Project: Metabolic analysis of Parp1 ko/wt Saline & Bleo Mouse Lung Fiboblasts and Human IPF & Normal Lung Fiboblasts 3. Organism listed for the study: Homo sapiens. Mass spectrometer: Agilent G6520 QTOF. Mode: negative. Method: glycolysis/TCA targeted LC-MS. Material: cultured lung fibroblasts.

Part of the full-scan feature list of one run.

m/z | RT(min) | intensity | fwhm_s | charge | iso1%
339.030 | 24.26 | 4.9e2 | 5 | - | -
332.916 | 24.29 | 8.8e2 | 34 | - | -
177.040 | 24.31 | 6.9e2 | 5 | - | -
211.063 | 24.31 | 5.1e2 | 20 | - | -
171.137 | 24.32 | 8.0e2 | 30 | - | -
336.898 | 24.34 | 1.1e3 | 42 | - | -
119.136 | 24.34 | 1.0e3 | 20 | - | -
171.134 | 24.34 | 6.4e2 | 7 | - | -
259.021 | 24.34 | 5.6e2 | 28 | - | -
366.881 | 24.34 | 4.9e2 | 17 | - | -
581.958 | 24.36 | 5.1e2 | 29 | - | -
211.933 | 24.37 | 5.0e2 | 26 | - | -
271.083 | 24.39 | 5.1e2 | 41 | - | -
112.985 | 24.39 | 5.0e2 | 82 | - | -
196.903 | 24.40 | 6.7e2 | 27 | - | -
364.888 | 24.42 | 9.4e2 | 73 | - | -
314.907 | 24.42 | 6.7e2 | 31 | - | -
299.000 | 24.44 | 5.2e2 | 7 | - | -
339.027 | 24.44 | 5.0e2 | 10 | - | -
310.901 | 24.45 | 1.1e3 | 31 | - | -
257.924 | 24.45 | 6.7e2 | 27 | - | -
209.066 | 24.45 | 6.6e2 | 18 | - | -
370.866 | 24.45 | 5.8e2 | 12 | - | -
135.894 | 24.45 | 5.5e2 | 56 | - | -
272.883 | 24.49 | 7.9e2 | 31 | - | -
982.399 | 24.49 | 5.2e2 | 7 | - | -
281.247 | 24.50 | 5.3e2 | 11 | - | -
285.046 | 24.55 | 6.4e2 | 17 | - | -
366.885 | 24.55 | 5.1e2 | 35 | - | -
171.136 | 24.57 | 5.1e2 | 6 | - | -
272.880 | 24.59 | 8.5e2 | 13 | - | -
263.055 | 24.59 | 7.6e2 | 14 | - | -
257.818 | 24.59 | 7.4e2 | 59 | - | -
709.939 | 24.59 | 5.6e2 | 26 | - | -
195.906 | 24.59 | 5.4e2 | 19 | - | -
209.069 | 24.60 | 6.0e2 | 16 | - | -
116.930 | 24.60 | 5.1e2 | 11 | - | -
160.841 | 24.60 | 5.1e2 | 22 | - | -
1080.008 | 24.62 | 6.2e2 | 52 | - | -
116.969 | 24.64 | 6.3e2 | 7 | - | -
284.270 | 24.64 | 5.9e2 | 9 | - | -
195.809 | 24.64 | 5.5e2 | 9 | - | -
248.970 | 24.65 | 9.8e2 | 24 | - | -
173.078 | 24.69 | 5.8e2 | 25 | - | -
211.929 | 24.69 | 5.7e2 | 8 | - | -
989.020 | 24.70 | 6.6e2 | 16 | - | -
177.035 | 24.70 | 5.9e2 | 14 | - | -
728.991 | 24.70 | 5.8e2 | 19 | - | -
281.245 | 24.70 | 5.4e2 | 7 | - | -
176.985 | 24.70 | 5.1e2 | 8 | - | -
897.024 | 24.70 | 4.9e2 | 7 | - | -
143.106 | 24.72 | 7.1e2 | 76 | - | -
223.019 | 24.72 | 5.9e2 | 15 | - | -
978.975 | 24.72 | 5.8e2 | 47 | - | -
581.951 | 24.72 | 5.6e2 | 8 | - | -
192.958 | 24.74 | 5.1e2 | 25 | - | -
1007.999 | 24.75 | 7.5e2 | 66 | - | -
284.267 | 24.75 | 7.3e2 | 55 | - | -
940.008 | 24.75 | 6.2e2 | 39 | - | -
887.982 | 24.75 | 5.0e2 | 10 | - | -
227.202 | 24.79 | 7.1e2 | 25 | - | -
255.821 | 24.79 | 6.9e2 | 45 | - | -
325.020 | 24.79 | 6.5e2 | 23 | - | -
259.024 | 24.82 | 5.8e2 | 7 | - | -
177.041 | 24.82 | 5.6e2 | 14 | - | -
339.022 | 24.82 | 5.2e2 | 9 | - | -
259.919 | 24.82 | 4.9e2 | 8 | - | -
299.004 | 24.85 | 6.4e2 | 60 | - | -
312.907 | 24.87 | 9.8e2 | 6 | - | -
271.086 | 24.87 | 5.7e2 | 24 | - | -
196.903 | 24.87 | 5.2e2 | 22 | - | -
263.054 | 24.89 | 1.0e3 | 18 | - | -
487.288 | 24.94 | 8.7e2 | 15 | - | -
248.040 | 24.94 | 7.3e2 | 14 | - | -
270.937 | 24.94 | 6.7e2 | 26 | - | -
209.065 | 24.94 | 6.4e2 | 14 | - | -
314.908 | 24.97 | 5.7e2 | 18 | - | -
195.032 | 24.97 | 5.3e2 | 9 | - | -
281.246 | 25.00 | 6.0e2 | 42 | - | -
195.905 | 25.00 | 5.0e2 | 20 | - | -
257.819 | 25.03 | 7.2e2 | 7 | - | -
285.046 | 25.03 | 6.5e2 | 8 | - | -
162.838 | 25.03 | 6.5e2 | 12 | - | -
177.034 | 25.05 | 5.9e2 | 5 | - | -
1063.022 | 25.10 | 7.2e2 | 80 | - | -
978.979 | 25.10 | 6.1e2 | 40 | - | -
581.955 | 25.10 | 5.9e2 | 46 | - | -
177.042 | 25.13 | 7.1e2 | 12 | - | -
728.996 | 25.13 | 5.4e2 | 20 | - | -
256.232 | 25.17 | 9.7e2 | 18 | - | -
121.031 | 25.18 | 7.2e2 | 43 | - | -
1005.970 | 25.20 | 9.2e2 | 104 | - | -
241.216 | 25.20 | 8.4e2 | 22 | - | -
116.971 | 25.20 | 8.4e2 | 31 | - | -
332.913 | 25.20 | 7.7e2 | 19 | - | -
253.020 | 25.20 | 5.4e2 | 15 | - | -
1177.237 | 25.20 | 5.2e2 | 49 | - | -
135.892 | 25.20 | 4.9e2 | 18 | - | -
709.942 | 25.23 | 5.1e2 | 29 | - | -
173.077 | 25.25 | 6.1e2 | 25 | - | -
223.019 | 25.25 | 5.5e2 | 13 | - | -
255.823 | 25.27 | 7.0e2 | 10 | - | -
257.924 | 25.27 | 6.0e2 | 30 | - | -
129.088 | 25.28 | 5.6e2 | 5 | - | -
366.880 | 25.28 | 5.3e2 | 9 | - | -
197.810 | 25.30 | 6.3e2 | 8 | - | -
177.037 | 25.32 | 6.2e2 | 6 | - | -
195.033 | 25.32 | 5.8e2 | 9 | - | -
196.900 | 25.33 | 5.4e2 | 12 | - | -
270.935 | 25.33 | 5.1e2 | 11 | - | -
156.942 | 25.38 | 1.1e3 | 9 | - | -
116.928 | 25.38 | 6.2e2 | 39 | - | -
370.865 | 25.42 | 5.4e2 | 26 | - | -
909.051 | 25.43 | 6.0e2 | 50 | - | -
939.999 | 25.43 | 5.0e2 | 37 | - | -
257.922 | 25.45 | 8.3e2 | 6 | - | -
253.214 | 25.45 | 5.2e2 | 10 | - | -
197.807 | 25.47 | 6.2e2 | 30 | - | -
255.825 | 25.48 | 7.5e2 | 7 | - | -
958.241 | 25.48 | 6.6e2 | 21 | - | -
196.904 | 25.48 | 4.9e2 | 12 | - | -
325.016 | 25.50 | 7.6e2 | 24 | - | -
211.930 | 25.50 | 5.5e2 | 33 | - | -
984.018 | 25.53 | 9.0e2 | 15 | - | -
253.020 | 25.53 | 6.1e2 | 15 | - | -
195.030 | 25.53 | 5.2e2 | 18 | - | -
171.136 | 25.55 | 7.1e2 | 21 | - | -
171.102 | 25.57 | 8.2e2 | 44 | - | -
364.888 | 25.57 | 7.4e2 | 55 | - | -
196.901 | 25.57 | 7.1e2 | 11 | - | -
209.062 | 25.57 | 4.9e2 | 9 | - | -
115.076 | 25.58 | 7.7e2 | 25 | - | -
186.973 | 25.60 | 6.1e2 | 33 | - | -
866.004 | 25.60 | 5.8e2 | 30 | - | -
257.925 | 25.61 | 5.6e2 | 11 | - | -
1008.001 | 25.63 | 6.7e2 | 72 | - | -
248.043 | 25.65 | 1.1e3 | 47 | - | -
177.041 | 25.65 | 8.0e2 | 20 | - | -
241.218 | 25.65 | 6.7e2 | 47 | - | -
116.969 | 25.65 | 6.6e2 | 25 | - | -
196.905 | 25.66 | 5.8e2 | 8 | - | -
214.913 | 25.66 | 5.1e2 | 27 | - | -
227.200 | 25.68 | 5.6e2 | 32 | - | -
274.880 | 25.68 | 5.1e2 | 12 | - | -
211.933 | 25.68 | 4.9e2 | 8 | - | -
314.907 | 25.70 | 6.1e2 | 35 | - | -
248.971 | 25.71 | 9.3e2 | 21 | - | -
263.053 | 25.71 | 9.0e2 | 44 | - | -
982.401 | 25.71 | 6.4e2 | 6 | - | -
299.004 | 25.71 | 5.3e2 | 38 | - | -
121.034 | 25.73 | 5.1e2 | 20 | - | -
160.840 | 25.73 | 5.0e2 | 20 | - | -
332.914 | 25.75 | 5.8e2 | 29 | - | -
325.012 | 25.75 | 5.7e2 | 7 | - | -
255.822 | 25.76 | 8.1e2 | 23 | - | -
281.247 | 25.80 | 5.7e2 | 27 | - | -
195.032 | 25.81 | 5.3e2 | 9 | - | -
271.085 | 25.85 | 5.3e2 | 58 | - | -
259.023 | 25.85 | 4.9e2 | 5 | - | -
209.065 | 25.86 | 6.8e2 | 12 | - | -
293.890 | 25.86 | 4.9e2 | 22 | - | -
116.970 | 25.88 | 7.8e2 | 36 | - | -
274.050 | 25.88 | 6.8e2 | 53 | - | -
195.810 | 25.91 | 5.6e2 | 22 | - | -
287.913 | 25.95 | 7.0e2 | 13 | - | -
285.048 | 25.95 | 6.4e2 | 7 | - | -
160.842 | 25.95 | 5.8e2 | 12 | - | -
487.291 | 25.96 | 6.1e2 | 16 | - | -
248.973 | 26.00 | 8.5e2 | 9 | - | -
196.904 | 26.00 | 5.1e2 | 13 | - | -
171.101 | 26.01 | 7.2e2 | 47 | - | -
162.837 | 26.01 | 6.1e2 | 21 | - | -
195.029 | 26.03 | 5.7e2 | 7 | - | -
262.060 | 26.03 | 4.9e2 | 11 | - | -
1010.022 | 26.06 | 8.6e2 | 81 | - | -
195.037 | 26.06 | 6.6e2 | 15 | - | -
581.956 | 26.06 | 5.2e2 | 33 | - | -
866.003 | 26.06 | 5.1e2 | 19 | - | -
272.880 | 26.08 | 6.8e2 | 24 | - | -
209.061 | 26.10 | 6.2e2 | 9 | - | -
143.104 | 26.11 | 5.6e2 | 10 | - | -
257.922 | 26.13 | 7.2e2 | 9 | - | -
196.900 | 26.13 | 5.1e2 | 9 | - | -
310.899 | 26.16 | 1.0e3 | 19 | - | -
294.886 | 26.16 | 6.4e2 | 13 | - | -
197.808 | 26.18 | 6.4e2 | 11 | - | -
195.905 | 26.19 | 6.6e2 | 37 | - | -
370.867 | 26.19 | 5.0e2 | 14 | - | -
129.091 | 26.21 | 6.3e2 | 19 | - | -
177.041 | 26.23 | 6.0e2 | 6 | - | -
332.916 | 26.23 | 5.5e2 | 18 | - | -
211.929 | 26.23 | 5.1e2 | 26 | - | -
137.935 | 26.23 | 5.1e2 | 18 | - | -
248.044 | 26.24 | 1.0e3 | 46 | - | -
284.270 | 26.24 | 5.7e2 | 19 | - | -
284.266 | 26.26 | 7.6e2 | 74 | - | -
299.000 | 26.26 | 4.9e2 | 9 | - | -
227.197 | 26.28 | 5.9e2 | 7 | - | -
173.075 | 26.28 | 5.8e2 | 14 | - | -
195.813 | 26.28 | 5.5e2 | 7 | - | -
